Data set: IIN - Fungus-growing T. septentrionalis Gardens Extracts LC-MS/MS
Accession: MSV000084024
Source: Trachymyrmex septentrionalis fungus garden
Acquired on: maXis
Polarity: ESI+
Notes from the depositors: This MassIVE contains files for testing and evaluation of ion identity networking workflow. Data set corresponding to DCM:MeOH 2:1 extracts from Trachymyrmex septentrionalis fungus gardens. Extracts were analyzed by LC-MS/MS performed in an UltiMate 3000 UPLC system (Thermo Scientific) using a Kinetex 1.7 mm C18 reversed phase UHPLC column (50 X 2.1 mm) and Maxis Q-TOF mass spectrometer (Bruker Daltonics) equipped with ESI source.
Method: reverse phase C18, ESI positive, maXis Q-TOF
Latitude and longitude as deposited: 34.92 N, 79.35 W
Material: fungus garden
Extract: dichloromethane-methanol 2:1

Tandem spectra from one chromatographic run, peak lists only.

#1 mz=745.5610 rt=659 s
- 10-30%: 185.075; 279.261; 335.210; 379.317; 413.351; 527.362; 545.254; 613.076; 634.453; 685.528; 687.466; 734.473; 742.433; 743.442
- 30-70%: 195.001; 633.431; 743.518
- >70%: 745.562

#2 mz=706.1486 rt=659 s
- 10-30%: 115.962; 131.086; 176.130; 221.110; 291.200; 302.014; 438.225; 450.405; 551.312; 552.329; 564.378; 589.529; 636.603; 674.347; 702.588; 703.514; 703.663
- >70%: 706.147

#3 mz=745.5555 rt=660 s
- <10%: 97.105; 117.069; 156.101; 173.134; 246.231; 307.086; 327.220; 454.348; 494.404; 522.320; 597.401; 743.450
- 10-30%: 195.001; 521.310; 633.430; 634.427; 743.526
- >70%: 745.555

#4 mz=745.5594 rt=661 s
- <10%: 132.103; 251.996; 351.205; 521.250; 536.331; 575.501; 633.987; 635.444; 659.278; 675.562; 742.450; 742.547; 743.443; 743.528
- 10-30%: 194.998; 633.433; 634.429
- >70%: 745.560

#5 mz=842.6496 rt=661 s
- <10%: 115.038; 119.081; 221.088; 407.270; 409.194; 618.412; 663.061; 729.584; 731.555; 734.510; 735.493; 779.694; 822.414; 840.624
- 10-30%: 730.529; 731.514; 840.444
- >70%: 842.645

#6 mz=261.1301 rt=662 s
- <10%: 115.958; 161.105; 185.111; 212.883
- 10-30%: 146.101; 184.076; 206.116; 238.876
- >70%: 261.130

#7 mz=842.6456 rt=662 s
- <10%: 191.103; 274.063; 301.149; 347.159; 360.183; 477.300; 492.367; 587.463; 619.386; 646.962; 673.561; 726.363; 734.523; 777.622
- 10-30%: 730.507; 840.456; 840.636
- >70%: 842.644

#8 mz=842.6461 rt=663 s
- <10%: 117.065; 185.129; 228.939; 241.150; 394.142; 554.049; 617.396; 618.399; 640.431; 707.580; 709.615; 728.493; 730.523; 731.553; 777.600; 840.471
- 10-30%: 840.635
- >70%: 842.643

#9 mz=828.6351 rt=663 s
- <10%: 127.037; 267.092; 267.156; 368.207; 781.573; 825.620; 826.044
- 10-30%: 194.973; 207.137; 222.158; 379.205; 391.373; 463.312; 575.444; 760.451; 826.435
- >70%: 391.278; 828.632

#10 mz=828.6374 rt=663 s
- 10-30%: 222.162; 223.158; 262.247; 280.169; 333.245; 350.228; 392.286; 461.202; 465.308; 470.954; 489.350; 491.379; 575.411; 691.674; 777.495; 826.427
- >70%: 391.280; 828.633

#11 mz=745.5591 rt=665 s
- <10%: 126.139; 147.098; 195.004; 206.107; 264.176; 341.041; 409.190; 521.389; 551.768; 592.486; 633.356; 635.352; 635.454; 742.719; 743.577
- 10-30%: 633.442; 742.445
- >70%: 745.562

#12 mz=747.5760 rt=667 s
- <10%: 142.948; 195.003; 393.186; 467.311; 505.326; 521.289; 523.326; 604.523; 633.428; 634.439; 635.515; 636.449; 637.468; 744.432; 744.582; 745.571
- 10-30%: 635.448
- >70%: 747.574

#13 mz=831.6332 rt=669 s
- <10%: 397.221; 409.245; 595.117; 699.514; 734.839; 763.627; 813.569; 828.658
- 10-30%: 267.069; 319.223; 320.218; 356.141; 575.389; 613.485; 761.646; 828.448; 829.441
- >70%: 831.631

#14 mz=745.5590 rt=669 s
- <10%: 224.061; 309.206; 333.228; 409.186; 503.293; 522.321; 602.477; 635.516; 674.568; 742.432; 743.439; 743.585
- 10-30%: 195.001; 521.307; 633.435; 634.433; 635.454
- >70%: 745.558

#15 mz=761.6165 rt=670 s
- <10%: 109.067; 124.088; 182.087; 185.077; 238.960; 259.142; 278.169; 350.230; 435.727; 594.956; 734.956; 759.600
- 10-30%: 150.134; 241.158; 315.155; 589.438; 759.471
- >70%: 761.618

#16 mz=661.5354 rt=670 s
- <10%: 490.235; 497.351
- 10-30%: 195.974; 233.129; 244.047; 244.120; 261.120; 269.132; 342.972; 537.427; 591.490; 591.520; 592.499; 593.034; 607.364; 658.531; 658.645
- >70%: 661.538

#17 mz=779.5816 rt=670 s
- 10-30%: 158.952; 161.129; 164.003; 244.162; 356.252; 409.032; 421.363; 574.505; 576.066; 597.478; 617.564; 641.540; 667.503; 708.607; 775.510; 775.551; 777.140
- >70%: 779.574

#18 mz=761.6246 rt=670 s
- <10%: 159.117; 211.131; 215.172; 225.106; 262.046; 421.217; 457.186; 477.306; 481.066; 581.509; 590.445; 690.615; 724.367; 725.588; 757.568; 759.441
- 10-30%: 759.581
- >70%: 761.625

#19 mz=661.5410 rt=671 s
- 30-70%: 350.194; 394.217; 516.955; 591.499; 599.445; 601.540; 613.482; 659.199
- >70%: 117.958; 217.081; 217.198; 243.129; 415.959; 436.336; 592.526; 614.487; 658.616; 659.572

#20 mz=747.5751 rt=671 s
- <10%: 120.964; 124.939; 194.997; 319.236; 353.244; 521.308; 522.310; 523.324; 551.509; 634.435; 636.441; 637.461; 744.512; 745.477
- 10-30%: 633.434; 635.454; 745.558
- >70%: 747.571

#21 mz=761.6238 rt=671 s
- <10%: 135.113; 137.963; 141.090; 149.124; 229.158; 233.125; 321.243; 342.260; 423.177; 433.235; 478.363; 590.490; 691.572; 758.178; 758.542
- 10-30%: 759.476; 759.582
- >70%: 761.630

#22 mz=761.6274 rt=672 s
- <10%: 117.957; 141.059; 191.031; 195.090; 233.186; 296.159; 332.190; 396.323; 466.374; 630.479; 649.456; 679.936; 700.542; 759.459; 759.606
- 10-30%: 184.068; 759.559
- >70%: 761.627

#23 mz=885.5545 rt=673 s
- <10%: 193.124; 206.083; 347.181; 393.225; 416.267; 445.439; 487.252; 489.444; 547.279; 594.269; 632.975; 777.782; 799.571; 880.668; 881.674; 883.716
- 10-30%: 575.261
- >70%: 885.549

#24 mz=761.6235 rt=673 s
- <10%: 190.080; 206.196; 233.205; 237.000; 308.233; 365.075; 428.209; 586.680; 652.459; 693.559; 757.918; 758.572
- 10-30%: 184.072; 349.235; 575.375; 723.145; 759.600
- >70%: 761.627

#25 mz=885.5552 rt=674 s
- <10%: 127.147; 515.143; 515.250; 516.259; 531.246; 545.244; 575.277; 638.330; 733.436; 748.677; 752.587; 787.672; 799.915; 825.531; 845.068; 883.686; 883.843
- >70%: 885.557

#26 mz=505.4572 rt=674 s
- <10%: 277.091; 279.013; 281.176; 366.022; 423.892; 434.524; 444.316; 445.074; 463.291; 480.312; 503.427
- 10-30%: 140.110; 252.054; 503.277
- >70%: 505.456

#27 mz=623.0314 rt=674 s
- 10-30%: 186.970; 291.948; 351.962; 413.969; 414.008; 428.996; 435.249; 455.956; 475.993; 573.403; 621.515
- 30-70%: 393.971; 455.991; 457.989; 477.996; 558.016
- >70%: 540.001; 623.034

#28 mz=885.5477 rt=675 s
- <10%: 190.938; 195.011; 240.114; 280.958; 291.153; 385.203; 398.233; 401.214; 470.114; 505.462; 578.288; 595.277; 681.226; 769.555; 817.665; 845.025
- 10-30%: 575.261
- >70%: 885.555

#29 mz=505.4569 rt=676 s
- <10%: 117.959; 233.009; 292.161; 332.986; 335.175; 337.115; 362.409; 365.300; 374.182; 374.401; 457.272; 458.290; 498.478; 503.278; 503.316; 503.530
- >70%: 505.458

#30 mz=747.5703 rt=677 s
- 10-30%: 133.101; 176.983; 184.069; 203.056; 253.192; 349.193; 450.206; 578.521; 635.422; 706.066; 725.496; 744.572; 744.833; 745.456; 745.752
- 30-70%: 195.003; 633.453
- >70%: 745.550

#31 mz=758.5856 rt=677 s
- 10-30%: 107.071; 158.969; 162.975; 231.127; 325.196; 333.234; 355.215; 488.326; 503.233; 575.427; 691.599; 705.845; 733.495; 737.514; 755.391; 756.507; 756.735
- >70%: 690.605

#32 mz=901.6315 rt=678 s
- 10-30%: 229.191; 231.178; 243.964; 430.921; 503.240; 547.379; 622.009; 631.392; 731.445; 783.711; 831.596; 835.624; 863.920
- 30-70%: 129.988; 246.012; 363.149; 480.948
- >70%: 901.637

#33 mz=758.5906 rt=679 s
- 10-30%: 107.097; 169.002; 249.117; 279.200; 337.160; 338.204; 541.289; 611.999; 657.493; 691.605; 692.589; 712.575; 737.072; 755.577; 756.553; 757.053
- 30-70%: 184.074
- >70%: 690.601

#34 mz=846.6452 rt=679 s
- <10%: 281.098; 683.370; 690.627
- 10-30%: 245.137; 282.098; 283.253; 319.161; 372.962; 439.281; 519.370; 604.453; 622.392; 728.550; 735.533; 781.599; 844.480; 844.648
- >70%: 846.645

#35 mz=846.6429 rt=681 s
- <10%: 110.073; 287.053; 307.156; 395.250; 492.327; 594.327; 604.465; 605.462; 606.451; 685.531; 726.176; 842.478; 843.536; 844.459
- 10-30%: 335.213; 734.526; 844.617
- >70%: 846.637

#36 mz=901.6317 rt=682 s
- <10%: 231.197; 293.184; 349.267; 511.389; 580.565; 688.090; 765.004; 767.440; 833.669; 855.398; 897.727
- 10-30%: 173.151; 229.869; 623.250; 637.270; 761.646; 897.672
- >70%: 901.628

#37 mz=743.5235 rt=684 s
- 10-30%: 120.965; 157.097; 167.056; 185.088; 203.088; 210.001; 217.120; 321.196; 345.136; 364.344; 573.481; 678.603; 701.337; 740.436; 740.484; 741.432
- 30-70%: 195.005
- >70%: 743.518

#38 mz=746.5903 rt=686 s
- <10%: 123.119; 199.018; 207.971; 324.224; 573.505; 675.540; 679.657; 726.512; 743.521
- 10-30%: 195.005; 680.600; 700.581; 744.154; 744.195; 744.464; 744.529
- 30-70%: 679.598
- >70%: 678.598

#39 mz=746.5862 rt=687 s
- <10%: 115.961; 133.091; 195.086; 295.115; 317.210; 352.221; 402.314; 462.445; 724.852; 725.828; 743.489; 743.586; 744.163; 744.526; 744.817
- 10-30%: 195.002
- 30-70%: 679.605
- >70%: 678.596

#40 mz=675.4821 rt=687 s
- 10-30%: 137.066; 163.108; 165.179; 243.106; 297.252; 309.203; 336.067; 376.321; 397.343; 415.187; 492.381; 515.342; 595.525; 608.505; 631.615; 655.514; 658.503
- >70%: 673.537

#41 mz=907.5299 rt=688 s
- 10-30%: 219.124; 303.086; 303.120; 336.982; 485.236; 597.207; 598.208; 630.231; 648.401; 692.480; 837.654; 838.647; 867.140; 905.821
- 30-70%: 554.218; 629.235; 907.534
- >70%: 553.220

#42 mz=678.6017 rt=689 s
- <10%: 433.102; 564.450; 604.929; 619.315; 623.144; 635.280; 637.471; 656.953; 675.419; 675.544
- 10-30%: 369.306; 376.316; 613.201; 645.446; 676.578
- 30-70%: 676.486
- >70%: 675.493; 678.597

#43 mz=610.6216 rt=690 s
- 10-30%: 156.986; 251.124; 282.309; 300.308; 310.276; 311.318; 315.192; 332.304; 441.264; 541.454; 545.019; 565.564; 608.411; 609.097
- 30-70%: 282.274; 299.314; 309.329
- >70%: 310.309

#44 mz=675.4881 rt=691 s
- <10%: 544.924; 575.905
- 10-30%: 109.102; 116.068; 179.145; 251.032; 290.189; 292.304; 531.097; 561.424; 563.519; 594.038; 612.074; 614.512; 636.470; 671.522; 673.537
- >70%: 675.489

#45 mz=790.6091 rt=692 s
- 10-30%: 158.996; 184.069; 194.999; 234.229; 249.105; 319.156; 420.272; 422.251; 438.325; 582.274; 720.703; 724.647; 788.587; 788.692
- 30-70%: 198.973; 723.620; 790.615
- >70%: 722.622

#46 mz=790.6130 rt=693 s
- <10%: 176.023; 184.078; 213.103; 301.219; 420.228; 490.295; 503.092; 575.518; 630.331; 707.557; 714.971; 724.574; 724.866; 748.985
- 10-30%: 420.277; 724.622
- 30-70%: 723.635
- >70%: 722.628

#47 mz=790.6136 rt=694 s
- <10%: 137.057; 146.016; 164.025; 195.006; 198.972; 218.130; 340.277; 381.269; 434.277; 655.012; 722.762; 722.865; 725.690; 787.571
- 10-30%: 420.268; 724.631
- 30-70%: 723.629
- >70%: 722.628

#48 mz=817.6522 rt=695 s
- <10%: 184.075; 196.023; 199.003; 275.197; 398.349; 619.409; 669.555; 678.631; 695.784; 722.550; 740.859; 747.614; 750.239; 750.624; 785.604; 815.024; 816.027
- >70%: 817.654

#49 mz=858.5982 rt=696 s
- <10%: 117.071; 162.997; 189.159; 244.169; 250.016; 286.095; 333.178; 420.268; 427.300; 723.565; 724.620; 725.543; 725.629; 854.625
- 10-30%: 724.665; 856.519
- 30-70%: 723.631
- >70%: 722.623

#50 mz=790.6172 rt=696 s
- <10%: 120.986; 176.026; 177.037; 184.073; 394.343; 421.265; 422.268; 492.278; 647.462; 684.432; 721.651; 723.544; 725.648; 726.570
- 10-30%: 420.268; 724.625
- 30-70%: 723.632
- >70%: 722.625

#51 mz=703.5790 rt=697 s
- <10%: 248.252; 252.273; 283.284; 319.221; 338.356; 424.378; 499.327; 590.963; 664.615; 664.659; 682.638; 683.639; 700.549
- 10-30%: 264.268; 265.261; 282.274; 300.288
- >70%: 703.583

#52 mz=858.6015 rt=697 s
- <10%: 147.066; 223.095; 723.857; 724.584; 725.588; 793.527; 812.422; 854.580; 855.611; 858.608
- 10-30%: 135.115; 149.067; 177.056; 723.630; 724.650; 814.999; 817.000
- >70%: 722.624

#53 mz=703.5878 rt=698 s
- <10%: 97.114; 224.067; 254.821; 265.256; 274.243; 280.265; 300.294; 301.290; 317.132; 337.341; 424.371; 665.473; 665.651; 682.631; 683.647
- 10-30%: 264.267; 282.280
- >70%: 703.590

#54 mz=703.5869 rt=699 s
- <10%: 95.081; 137.065; 158.987; 164.076; 179.145; 236.238; 247.242; 249.260; 264.269; 270.272; 283.272; 301.286; 345.167; 664.630; 665.630; 682.632
- 10-30%: 282.279
- >70%: 703.584

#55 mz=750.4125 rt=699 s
- 10-30%: 164.014; 264.234; 269.079; 292.238; 334.245; 337.317; 338.221; 353.215; 359.177; 393.343; 614.568; 669.367; 712.382; 747.420; 747.484
- 30-70%: 711.394
- >70%: 709.379; 710.391

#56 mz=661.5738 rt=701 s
- <10%: 121.094; 275.024; 309.235; 327.236; 354.095; 369.285; 377.152; 393.115; 438.342; 477.339; 501.229; 506.278; 545.342; 581.968; 659.574; 659.857
- 10-30%: 191.105
- >70%: 661.577

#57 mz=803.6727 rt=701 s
- <10%: 192.078; 215.050; 231.141; 344.192; 345.182; 471.238; 640.927; 662.034; 737.688; 739.556; 745.845; 755.438; 801.591
- 10-30%: 599.499; 734.654; 756.664
- 30-70%: 735.672
- >70%: 803.672

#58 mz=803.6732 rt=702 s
- <10%: 175.153; 183.099; 195.002; 255.080; 266.032; 283.087; 312.133; 480.290; 621.501; 721.536; 722.631; 735.585; 735.653; 735.728; 736.663; 777.553
- 10-30%: 734.666
- >70%: 803.673

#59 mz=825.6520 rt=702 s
- 10-30%: 221.082; 279.018; 292.950; 299.056; 304.121; 363.667; 407.214; 489.414; 500.231; 569.388; 631.530; 659.480; 670.951; 717.533; 762.511; 779.354; 823.540
- >70%: 825.652

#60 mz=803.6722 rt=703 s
- <10%: 184.071; 195.004; 233.109; 364.196; 414.189; 423.280; 472.228; 482.298; 530.292; 651.402; 667.449; 733.441; 736.674; 756.649; 801.763
- 10-30%: 734.663; 735.649
- >70%: 803.672

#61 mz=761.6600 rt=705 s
- 30-70%: 101.071; 195.003; 221.082; 221.118; 223.073; 226.088; 241.092; 313.145; 367.212; 479.203; 503.228; 505.103; 658.969
- >70%: 194.120; 417.036; 759.494; 759.596; 759.842

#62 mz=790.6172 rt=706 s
- 10-30%: 232.029; 259.056; 301.005; 375.187; 377.103; 402.269; 487.254; 680.789; 722.576; 788.486; 788.661; 788.884; 790.617
- 30-70%: 198.969; 420.260; 723.628; 724.629
- >70%: 722.629

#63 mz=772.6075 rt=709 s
- <10%: 121.097; 310.215; 463.346; 579.564; 706.683; 770.624
- 10-30%: 142.944; 184.073; 189.032; 358.925; 418.290; 704.540; 704.674; 705.616; 706.622; 726.597
- >70%: 195.002; 704.617

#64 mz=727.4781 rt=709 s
- <10%: 125.116; 231.060; 233.077; 313.199; 338.244; 661.542; 723.563
- 10-30%: 125.137; 195.000; 306.003; 315.058; 657.511; 686.464; 724.396; 724.844; 725.169; 725.484
- >70%: 727.478

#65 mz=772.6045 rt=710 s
- <10%: 168.181; 184.062; 194.968; 341.160; 343.223; 347.217; 459.250; 537.292; 569.308; 726.540; 726.597; 727.607; 772.603
- 10-30%: 577.527; 705.620; 706.631
- 30-70%: 195.001
- >70%: 704.616

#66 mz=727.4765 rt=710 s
- <10%: 267.114; 593.385
- 10-30%: 355.209; 365.118; 379.283; 407.304; 407.328; 593.457; 605.721; 685.443; 705.518; 723.437; 724.825; 724.866; 725.173; 725.473; 725.539
- >70%: 727.481

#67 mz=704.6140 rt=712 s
- <10%: 213.108; 311.197; 318.246; 441.254; 447.022; 449.207; 489.002; 619.178; 620.402; 640.957; 671.568; 701.465
- 10-30%: 115.086; 158.961; 189.164; 442.983; 702.562
- >70%: 704.616

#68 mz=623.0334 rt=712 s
- 10-30%: 125.987; 186.966; 221.076; 248.982; 265.958; 269.932; 333.012; 393.968; 413.992; 415.990; 455.991; 457.987; 475.996; 491.295
- 30-70%: 477.991; 558.021
- >70%: 540.006; 623.026

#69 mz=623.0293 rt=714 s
- 10-30%: 188.952; 289.945; 290.010; 329.958; 331.958; 351.959; 393.977; 415.970; 475.992; 478.996; 541.019; 543.358; 558.015; 620.603; 621.411
- 30-70%: 477.990; 540.001
- >70%: 623.034

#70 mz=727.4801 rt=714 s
- <10%: 111.043; 119.057; 121.103; 123.119; 133.101; 218.191; 275.213; 284.949; 363.217; 657.547; 685.441; 725.152
- 10-30%: 165.087; 724.833; 725.385; 725.486; 725.837
- >70%: 727.482

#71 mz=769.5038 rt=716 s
- <10%: 110.069; 198.967; 474.035; 477.238; 600.449; 649.438; 703.649; 767.497
- 10-30%: 135.116; 165.163; 308.242; 597.506; 705.618; 726.605; 727.491; 745.176
- 30-70%: 704.619
- >70%: 195.002

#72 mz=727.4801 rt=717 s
- <10%: 118.957; 158.961; 175.148; 187.151; 194.151; 306.276; 468.031; 571.306; 606.535; 685.429; 704.487; 724.441; 725.384; 725.839
- 10-30%: 724.845; 725.177; 725.498
- >70%: 727.480

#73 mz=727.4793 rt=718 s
- <10%: 115.962; 173.073; 218.111; 317.211; 452.269; 551.383; 585.507; 686.412; 698.130; 704.466; 725.681
- 10-30%: 226.176; 333.204; 625.515; 724.386; 724.834; 725.161
- >70%: 727.481

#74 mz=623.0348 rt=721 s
- 10-30%: 142.935; 232.995; 246.920; 270.986; 291.930; 309.948; 318.981; 327.967; 351.827; 413.975; 415.980; 455.993; 598.028; 620.360
- 30-70%: 477.983; 558.019
- >70%: 540.004; 623.032
